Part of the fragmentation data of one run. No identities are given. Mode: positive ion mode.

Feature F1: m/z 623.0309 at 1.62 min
intense [over 30%]: 477.986; 540.005; 558.019; 623.032
moderate [10 to 30%]: 331.954; 351.961; 393.969; 413.974; 415.971; 455.987; 475.995; 541.004
faint [up to 10%]: 125.993; 269.936; 289.946; 290.928; 353.953; 457.978

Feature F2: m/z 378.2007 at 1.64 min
intense [over 30%]: 136.078
moderate [10 to 30%]: 116.073; 235.144
faint [up to 10%]: 117.081; 119.041; 120.058; 136.026; 137.079; 167.025; 200.127; 203.096; 236.153; 263.124; 279.128

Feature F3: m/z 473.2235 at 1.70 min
intense [over 30%]: 201.121; 245.115
moderate [10 to 30%]: 246.116
faint [up to 10%]: 135.120; 141.073; 148.058; 156.092; 183.114; 227.105; 238.098; 247.113; 356.120

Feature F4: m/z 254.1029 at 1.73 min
intense [over 30%]: 136.079
moderate [10 to 30%]: 119.051; 137.083
faint [up to 10%]: 109.089; 109.108; 118.922; 118.999; 120.059; 121.083; 123.045; 137.000; 165.066; 208.098; 218.075

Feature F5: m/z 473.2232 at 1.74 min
intense [over 30%]: 201.126; 245.115
moderate [10 to 30%]: 246.111
faint [up to 10%]: 145.080; 148.061; 157.102; 167.024; 183.114; 184.102; 202.127; 211.111; 217.094; 227.117; 245.058; 325.155; 338.107

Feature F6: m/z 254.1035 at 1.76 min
intense [over 30%]: 136.078
moderate [10 to 30%]: 119.055; 123.047; 137.081; 165.056
faint [up to 10%]: 95.052; 108.081; 109.071; 119.034; 135.032; 137.057; 138.087; 147.048; 152.030; 166.067; 182.081; 208.103

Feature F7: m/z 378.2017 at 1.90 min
intense [over 30%]: 136.078
moderate [10 to 30%]: 116.076; 235.145
faint [up to 10%]: 114.064; 117.081; 119.055; 137.081; 138.089; 236.152; 279.125

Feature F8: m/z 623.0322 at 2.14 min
intense [over 30%]: 477.990; 540.006; 558.012; 623.033
moderate [10 to 30%]: 331.956; 351.961; 393.969; 413.975; 415.974; 455.983; 475.993; 541.005
faint [up to 10%]: 125.995; 269.938; 289.942; 290.931; 333.951; 457.982

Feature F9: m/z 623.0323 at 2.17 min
intense [over 30%]: 477.990; 540.005; 558.020; 623.035
moderate [10 to 30%]: 331.951; 351.960; 393.971; 413.978; 415.974; 455.979; 475.995; 541.003
faint [up to 10%]: 289.944; 291.940; 311.951; 329.961; 353.956; 457.988

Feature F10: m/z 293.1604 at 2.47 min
intense [over 30%]: 188.109; 234.115
moderate [10 to 30%]: 103.057; 120.084; 131.053; 146.096; 189.115
faint [up to 10%]: 128.085; 137.027; 146.032; 146.063; 170.050; 170.094; 188.067; 189.096; 234.074; 235.117; 293.159

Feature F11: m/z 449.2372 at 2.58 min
intense [over 30%]: 116.073; 136.078; 143.121
moderate [10 to 30%]: 171.116; 203.105; 279.134
faint [up to 10%]: 120.081; 137.074; 144.111; 169.071; 196.120; 203.072; 235.103; 235.127; 247.100; 301.102; 413.136; 447.250

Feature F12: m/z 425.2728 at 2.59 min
intense [over 30%]: 213.123
moderate [10 to 30%]: 116.074; 264.121
faint [up to 10%]: 136.077; 158.061; 185.166; 195.074; 214.122; 215.130; 218.057; 242.101; 247.114; 265.131; 341.110; 341.138; 343.174; 364.215; 389.177

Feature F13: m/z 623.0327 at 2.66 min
intense [over 30%]: 477.990; 540.005; 558.017; 623.031
moderate [10 to 30%]: 331.956; 393.969; 413.977; 415.973; 455.988; 475.992; 541.010
faint [up to 10%]: 287.955; 289.943; 329.956; 333.947; 351.961; 373.967; 478.985

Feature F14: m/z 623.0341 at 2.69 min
intense [over 30%]: 477.991; 540.007; 558.016; 623.031
moderate [10 to 30%]: 331.954; 393.974; 413.978; 415.970; 455.985; 475.996; 541.013
faint [up to 10%]: 287.952; 289.947; 291.947; 351.964; 395.962; 457.986; 478.979

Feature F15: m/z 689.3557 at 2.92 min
intense [over 30%]: 332.142; 429.198
moderate [10 to 30%]: 185.095; 195.116; 233.168; 430.200
faint [up to 10%]: 120.084; 169.099; 203.084; 213.124; 235.094; 236.116; 261.150; 282.150; 300.156; 411.186; 429.095; 439.269

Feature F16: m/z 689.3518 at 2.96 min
intense [over 30%]: 332.149; 429.197
moderate [10 to 30%]: 185.094; 235.094; 430.205
faint [up to 10%]: 148.064; 195.122; 217.130; 233.169; 245.119; 261.141; 261.165; 300.157; 333.157; 411.171; 429.100; 476.249; 622.039

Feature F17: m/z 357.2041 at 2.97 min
intense [over 30%]: 213.123; 217.139
moderate [10 to 30%]: 116.079; 120.082; 129.105; 201.125; 213.084
faint [up to 10%]: 136.079; 171.112; 184.078; 187.106; 198.114; 226.118; 245.130; 285.155; 309.046; 328.202; 355.207

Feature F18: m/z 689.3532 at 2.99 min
intense [over 30%]: 332.145; 429.192
moderate [10 to 30%]: 233.169; 235.092; 429.143; 430.204
faint [up to 10%]: 120.073; 120.086; 167.134; 185.096; 195.112; 197.126; 213.128; 300.157; 332.092; 333.152; 411.190; 429.101

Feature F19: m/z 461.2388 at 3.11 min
intense [over 30%]: 213.123
moderate [10 to 30%]: 116.073; 214.126; 221.129
faint [up to 10%]: 120.083; 136.076; 170.062; 176.111; 177.107; 197.111; 213.080; 218.084; 222.118; 224.097; 227.112; 243.123; 296.085; 387.117

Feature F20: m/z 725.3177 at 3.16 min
intense [over 30%]: 185.094; 203.104; 300.156
moderate [10 to 30%]: 116.076; 136.078; 157.101; 215.143; 234.125; 235.105; 261.120; 262.125; 263.102; 301.154; 348.155; 425.181; 463.216
faint [up to 10%]: 282.140; 426.167

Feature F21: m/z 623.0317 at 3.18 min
intense [over 30%]: 477.989; 540.008; 558.019; 623.036
moderate [10 to 30%]: 331.956; 351.962; 393.971; 413.980; 415.969; 455.990; 475.989; 541.012
faint [up to 10%]: 204.977; 269.939; 287.952; 289.944; 329.958; 457.971

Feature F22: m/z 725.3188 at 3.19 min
intense [over 30%]: 136.078; 185.094; 300.152
moderate [10 to 30%]: 116.077; 120.088; 157.103; 203.072; 203.105; 213.127; 234.112; 235.109; 261.129; 262.127; 263.107; 301.157; 360.152; 425.181; 463.223

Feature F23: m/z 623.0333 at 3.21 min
intense [over 30%]: 477.992; 540.009; 558.018; 623.033
moderate [10 to 30%]: 331.952; 393.971; 413.978; 415.973; 455.987; 475.992; 541.008
faint [up to 10%]: 269.940; 289.946; 329.960; 351.960; 353.952; 416.953; 457.983

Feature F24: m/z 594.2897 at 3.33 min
intense [over 30%]: 230.115
moderate [10 to 30%]: 155.084; 184.076; 213.085; 213.122; 215.141; 221.133; 231.116; 245.114; 318.119; 422.249
faint [up to 10%]: 155.053; 169.136; 183.070; 217.129; 249.123; 329.156; 428.201

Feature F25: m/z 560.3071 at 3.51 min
intense [over 30%]: 213.124; 215.140
moderate [10 to 30%]: 120.083; 214.128; 221.132; 312.191
faint [up to 10%]: 116.073; 173.130; 183.111; 197.128; 201.126; 216.141; 217.133; 241.111; 245.125; 313.198; 330.165; 360.189

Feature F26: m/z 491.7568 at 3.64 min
intense [over 30%]: 199.109; 201.126; 227.106; 229.156
moderate [10 to 30%]: 120.087; 141.103; 202.117; 221.124; 227.070; 230.154; 284.130; 340.182; 397.212
faint [up to 10%]: 156.101; 170.057; 231.087; 366.235; 397.175

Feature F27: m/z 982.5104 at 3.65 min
intense [over 30%]: 227.106; 229.157; 340.185; 526.256; 527.248; 754.388; 755.386
moderate [10 to 30%]: 229.134; 230.164; 300.157; 397.193; 455.216; 498.261; 568.268; 623.261; 625.290; 641.252; 982.522

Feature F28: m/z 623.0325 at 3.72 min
intense [over 30%]: 477.991; 540.007; 623.033
moderate [10 to 30%]: 331.954; 393.967; 413.974; 415.972; 455.987; 475.992; 541.005; 558.018
faint [up to 10%]: 269.939; 287.949; 289.946; 329.953; 351.958; 353.953; 478.993

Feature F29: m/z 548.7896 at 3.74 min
intense [over 30%]: 120.082; 333.218; 351.230; 476.250; 494.255; 532.220
moderate [10 to 30%]: 116.074; 126.025; 148.008; 208.056; 213.125; 263.132; 293.194; 335.237; 407.217; 458.229; 460.251; 534.226

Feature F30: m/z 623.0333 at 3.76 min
intense [over 30%]: 477.989; 540.005; 623.030
moderate [10 to 30%]: 331.953; 393.970; 413.980; 415.970; 455.988; 475.992; 541.009; 558.016
faint [up to 10%]: 269.938; 287.949; 289.944; 291.940; 351.959; 373.961; 539.908

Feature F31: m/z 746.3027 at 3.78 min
intense [over 30%]: 211.145; 423.072
moderate [10 to 30%]: 183.152; 324.227
faint [up to 10%]: 116.073; 126.062; 167.092; 212.146; 238.119; 300.155; 325.237; 352.051; 395.096; 424.089; 425.082; 536.163; 537.176; 744.322

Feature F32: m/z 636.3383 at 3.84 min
intense [over 30%]: 183.150; 211.145; 283.146; 311.137
moderate [10 to 30%]: 116.073; 120.081; 136.076; 184.153; 212.148; 229.155; 245.129; 284.148; 326.205; 408.191
faint [up to 10%]: 184.077; 312.139; 358.209; 493.270

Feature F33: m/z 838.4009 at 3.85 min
intense [over 30%]: 136.079; 183.152; 211.146; 326.204; 366.134
moderate [10 to 30%]: 116.073; 203.068; 212.148; 229.158; 283.142; 300.116; 327.214; 338.142; 348.120; 485.195; 582.252; 610.258; 723.333

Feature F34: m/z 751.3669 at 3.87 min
intense [over 30%]: 183.151; 211.145; 251.104; 279.097; 326.208
moderate [10 to 30%]: 116.075; 120.083; 184.152; 229.156; 245.130; 426.168; 523.226
faint [up to 10%]: 212.150; 252.107; 280.104; 327.216; 358.200; 473.276

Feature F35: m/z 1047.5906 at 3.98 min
intense [over 30%]: 335.236; 460.250; 461.249; 462.264; 478.263; 496.273; 514.281; 532.293; 533.294
moderate [10 to 30%]: 336.241; 463.271; 479.270; 480.244; 480.277; 496.207; 497.272; 515.284; 516.293

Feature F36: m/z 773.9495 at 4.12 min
intense [over 30%]: 462.266; 516.297
moderate [10 to 30%]: 208.065; 337.252; 463.269; 480.277; 498.287; 517.302
faint [up to 10%]: 338.256; 464.267; 481.280; 499.292; 500.290; 518.301

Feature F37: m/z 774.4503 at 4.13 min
intense [over 30%]: 462.266; 516.298
moderate [10 to 30%]: 208.065; 337.252; 463.270; 480.277; 498.287; 517.301
faint [up to 10%]: 126.025; 209.069; 338.255; 464.267; 481.281; 499.291; 500.289; 518.298

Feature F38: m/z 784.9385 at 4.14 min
intense [over 30%]: 462.266; 516.297; 538.281
moderate [10 to 30%]: 208.064; 337.251; 413.264; 463.271; 480.279; 498.288; 502.258; 517.304; 520.272; 539.285
faint [up to 10%]: 148.005; 431.278; 464.270; 499.296; 540.271

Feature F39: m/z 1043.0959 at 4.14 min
intense [over 30%]: 462.267; 516.299; 538.281; 539.284
moderate [10 to 30%]: 463.271; 480.278; 498.287; 517.301; 540.285; 1031.598; 1032.599
faint [up to 10%]: 337.252; 464.273; 481.275; 499.295; 518.301; 520.274; 1033.598

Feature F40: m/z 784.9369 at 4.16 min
intense [over 30%]: 462.265; 516.298; 538.280
moderate [10 to 30%]: 208.066; 337.250; 413.268; 463.269; 464.266; 480.270; 498.287; 502.261; 517.301; 520.271; 539.280
faint [up to 10%]: 148.007; 431.276; 499.292; 540.279

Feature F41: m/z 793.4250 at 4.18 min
intense [over 30%]: 462.267
moderate [10 to 30%]: 208.065; 337.252; 463.267; 464.266; 480.282; 498.286; 500.214; 516.295
faint [up to 10%]: 338.258; 481.280; 499.281; 501.217; 517.300; 518.182; 518.226; 536.226; 538.282

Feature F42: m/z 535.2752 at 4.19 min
intense [over 30%]: 208.065; 337.252; 462.266; 463.269; 500.214; 518.221
moderate [10 to 30%]: 126.023; 148.007; 338.255; 413.266; 431.276; 464.263; 484.252; 501.216; 502.258; 519.229
faint [up to 10%]: 213.167; 319.244

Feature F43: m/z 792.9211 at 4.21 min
intense [over 30%]: 208.066; 462.266; 463.270
moderate [10 to 30%]: 337.251; 480.275; 498.288; 500.215; 516.295; 538.281
faint [up to 10%]: 338.256; 464.265; 499.294; 501.220; 517.296; 518.228; 519.226; 536.239; 539.283

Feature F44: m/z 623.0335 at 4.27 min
intense [over 30%]: 477.988; 540.005; 558.018; 623.030
moderate [10 to 30%]: 331.953; 393.969; 413.977; 415.974; 455.988; 475.996; 541.011
faint [up to 10%]: 269.940; 289.945; 291.940; 351.960; 353.958; 457.983; 478.986

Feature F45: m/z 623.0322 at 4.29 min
intense [over 30%]: 477.988; 540.006; 558.017; 623.032
moderate [10 to 30%]: 331.956; 351.962; 393.970; 413.977; 415.972; 455.987; 475.991; 541.008
faint [up to 10%]: 269.937; 289.945; 290.928; 353.954; 373.963; 457.986

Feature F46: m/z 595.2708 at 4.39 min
intense [over 30%]: 554.241; 572.258; 573.254
moderate [10 to 30%]: 518.223; 536.231; 555.242; 574.258
faint [up to 10%]: 184.075; 203.997; 518.187; 519.203; 540.266; 556.236; 573.177; 590.265; 591.271; 593.276; 595.271

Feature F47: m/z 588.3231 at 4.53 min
intense [over 30%]: 208.064; 337.249
moderate [10 to 30%]: 126.023; 159.122; 184.075; 213.161; 227.146; 227.183; 251.186; 255.215; 338.257; 355.274; 356.262; 462.252; 534.276
faint [up to 10%]: 185.128; 199.152; 254.209

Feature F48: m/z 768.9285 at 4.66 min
intense [over 30%]: 464.280; 465.285
moderate [10 to 30%]: 466.281; 522.288
faint [up to 10%]: 126.026; 201.165; 208.065; 339.267; 417.331; 462.273; 467.282; 482.292; 483.262; 483.299; 486.273; 502.220; 504.278; 523.291

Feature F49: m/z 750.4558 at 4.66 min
intense [over 30%]: 464.282; 465.285
moderate [10 to 30%]: 482.293
faint [up to 10%]: 201.168; 208.068; 339.267; 466.283; 483.293

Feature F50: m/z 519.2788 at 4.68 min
intense [over 30%]: 148.007; 208.065; 464.282; 465.285; 486.262; 502.229
moderate [10 to 30%]: 126.025; 201.165; 215.181; 337.251; 339.270; 399.328; 462.266; 466.287; 504.274
faint [up to 10%]: 175.150; 209.067; 503.234

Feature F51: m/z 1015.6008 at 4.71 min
intense [over 30%]: 462.267; 464.281; 465.284; 482.288; 498.287; 500.302; 516.299; 522.288
moderate [10 to 30%]: 463.271; 480.275; 501.302; 517.297; 523.291
faint [up to 10%]: 466.275; 481.280; 483.297; 499.288; 1015.594

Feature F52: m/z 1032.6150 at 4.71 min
intense [over 30%]: 464.283; 465.287
moderate [10 to 30%]: 466.279; 482.294; 500.300; 522.292
faint [up to 10%]: 208.063; 339.269; 399.328; 417.337; 462.263; 483.292; 501.312; 504.281; 523.285; 544.271; 952.665; 965.513

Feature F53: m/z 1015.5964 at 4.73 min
intense [over 30%]: 462.266; 464.281
moderate [10 to 30%]: 208.066; 337.248; 463.267; 465.282; 480.274; 482.291; 498.285; 500.303; 516.298; 522.287
faint [up to 10%]: 466.283; 483.295; 499.288; 501.302; 517.309; 523.292

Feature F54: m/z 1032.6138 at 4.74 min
intense [over 30%]: 464.281; 465.283
moderate [10 to 30%]: 482.289; 500.305
faint [up to 10%]: 208.066; 339.266; 399.320; 417.338; 453.354; 462.261; 466.286; 483.294; 484.298; 500.240; 501.306; 502.301; 504.276; 522.290

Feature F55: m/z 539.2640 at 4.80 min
intense [over 30%]: 126.027; 148.007; 184.076; 255.214; 502.239; 520.240
moderate [10 to 30%]: 124.043; 147.119; 149.132; 197.131; 199.146; 395.256; 413.261; 502.304; 503.239; 504.323; 521.238; 537.369

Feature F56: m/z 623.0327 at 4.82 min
intense [over 30%]: 477.990; 540.005; 558.017; 623.034
moderate [10 to 30%]: 331.954; 393.971; 413.978; 415.970; 455.984; 475.994; 541.003
faint [up to 10%]: 125.994; 289.943; 351.956; 353.958; 395.964; 457.978; 559.021

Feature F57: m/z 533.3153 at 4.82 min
intense [over 30%]: 184.074; 381.315; 399.321; 400.326
moderate [10 to 30%]: 109.104; 159.120; 213.163; 253.194; 363.306; 382.314; 417.329; 479.283
faint [up to 10%]: 145.103; 199.151; 227.179; 255.212; 337.251; 461.272

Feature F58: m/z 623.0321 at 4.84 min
intense [over 30%]: 477.990; 540.006; 558.013; 623.031
moderate [10 to 30%]: 331.953; 393.969; 413.975; 415.969; 455.984; 475.993
faint [up to 10%]: 287.950; 289.947; 290.928; 351.956; 457.983; 478.981; 540.993; 559.017

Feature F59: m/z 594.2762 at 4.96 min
intense [over 30%]: 594.276
moderate [10 to 30%]: 558.284; 559.284; 572.264; 576.259; 578.291
faint [up to 10%]: 148.005; 199.996; 236.060; 262.031; 290.071; 486.275; 522.249; 560.273; 573.268; 574.240; 577.271; 592.254

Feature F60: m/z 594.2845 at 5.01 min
intense [over 30%]: 594.277
moderate [10 to 30%]: 558.286; 576.268
faint [up to 10%]: 148.006; 159.117; 184.075; 199.988; 274.040; 540.271; 553.227; 554.250; 559.261; 559.290; 571.262; 572.263; 577.246; 577.280; 578.282

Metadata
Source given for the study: animalia
Instrument: maXis
Preparation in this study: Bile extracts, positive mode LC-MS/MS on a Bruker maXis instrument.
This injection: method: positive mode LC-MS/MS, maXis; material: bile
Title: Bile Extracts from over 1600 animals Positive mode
